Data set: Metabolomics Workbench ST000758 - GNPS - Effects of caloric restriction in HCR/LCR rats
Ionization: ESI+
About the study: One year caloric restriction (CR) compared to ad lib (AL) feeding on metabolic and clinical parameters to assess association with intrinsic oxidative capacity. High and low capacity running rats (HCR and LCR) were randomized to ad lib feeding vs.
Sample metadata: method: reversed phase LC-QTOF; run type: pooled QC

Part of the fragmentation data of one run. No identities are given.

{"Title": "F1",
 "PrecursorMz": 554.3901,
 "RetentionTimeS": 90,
 "mzs": [184.074,478.329,496.340,554.390],
 "intensities": [41,5,100,12]}

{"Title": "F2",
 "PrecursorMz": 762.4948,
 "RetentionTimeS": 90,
 "mzs": [104.111,184.072,419.189,449.196,478.264,482.740,515.309,518.317,519.335,534.289,553.172,648.376,702.246,702.276,726.436,744.458,745.341,762.488],
 "intensities": [1,2,3,1,2,3,3,4,1,11,1,2,1,1,4,2,1,100]}

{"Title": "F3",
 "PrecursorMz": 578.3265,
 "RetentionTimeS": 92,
 "mzs": [104.107,146.980,184.073,240.100,266.066,313.274,403.209,459.243,462.284,475.232,478.326,480.295,502.324,518.321,519.256,520.339,526.302,560.312],
 "intensities": [22,5,10,3,5,8,5,20,9,4,5,10,7,100,7,76,13,6]}

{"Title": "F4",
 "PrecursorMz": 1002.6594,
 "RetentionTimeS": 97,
 "mzs": [104.110,184.073,459.243,478.331,496.337,507.363,510.352,518.320,598.270,754.986,991.663,992.648,992.682,999.421,1002.657],
 "intensities": [1,1,1,1,8,1,2,5,1,1,23,1,1,1,100]}

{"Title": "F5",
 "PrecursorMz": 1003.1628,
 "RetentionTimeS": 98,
 "mzs": [104.107,184.074,459.251,478.329,496.338,497.343,510.353,518.320,519.326,754.988,755.487,910.532,924.557,991.672,992.674,1003.157],
 "intensities": [1,1,1,1,7,1,1,3,1,1,1,1,1,13,10,100]}

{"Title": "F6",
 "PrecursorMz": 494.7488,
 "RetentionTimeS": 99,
 "mzs": [104.105,104.117,124.996,184.069,476.354,477.226],
 "intensities": [20,23,13,100,8,25]}

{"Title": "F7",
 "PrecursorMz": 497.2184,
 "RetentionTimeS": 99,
 "mzs": [60.084,86.098,87.100,104.108,105.111,125.000,166.062,184.073,185.076,258.110,259.112,313.274,314.277,420.257,478.331,479.332],
 "intensities": [2,7,2,32,12,12,4,100,52,5,3,5,13,6,3,84]}

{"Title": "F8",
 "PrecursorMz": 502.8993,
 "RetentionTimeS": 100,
 "mzs": [86.098,104.109,161.021,313.275,319.287,359.204,399.248,399.267,443.272,444.257,444.280,450.743,485.345],
 "intensities": [2,10,6,19,2,8,3,6,100,9,4,8,16]}

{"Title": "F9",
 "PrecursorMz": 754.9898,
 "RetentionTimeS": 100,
 "mzs": [104.108,184.072,386.055,459.248,478.328,496.340,497.340,518.321,754.992],
 "intensities": [7,9,3,24,11,79,2,93,100]}

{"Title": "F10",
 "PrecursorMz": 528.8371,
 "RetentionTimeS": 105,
 "mzs": [104.107,161.019,162.945,313.275,321.211,339.292,419.187,425.261,457.205,469.291,475.220,478.257,478.330,479.329,498.785,499.285,504.346,505.352],
 "intensities": [38,5,8,7,8,14,5,11,6,100,6,6,19,11,8,15,15,14]}

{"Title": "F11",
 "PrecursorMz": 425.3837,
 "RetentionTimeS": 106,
 "mzs": [89.061,90.064,133.085,134.089,151.097,177.113,178.113,195.127,196.127,239.149,240.152,365.178,408.341],
 "intensities": [19,6,28,10,5,8,5,4,2,100,85,2,85]}

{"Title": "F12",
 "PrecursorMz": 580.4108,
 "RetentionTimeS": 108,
 "mzs": [104.107,184.073,504.345,522.355,580.405],
 "intensities": [2,13,7,100,11]}
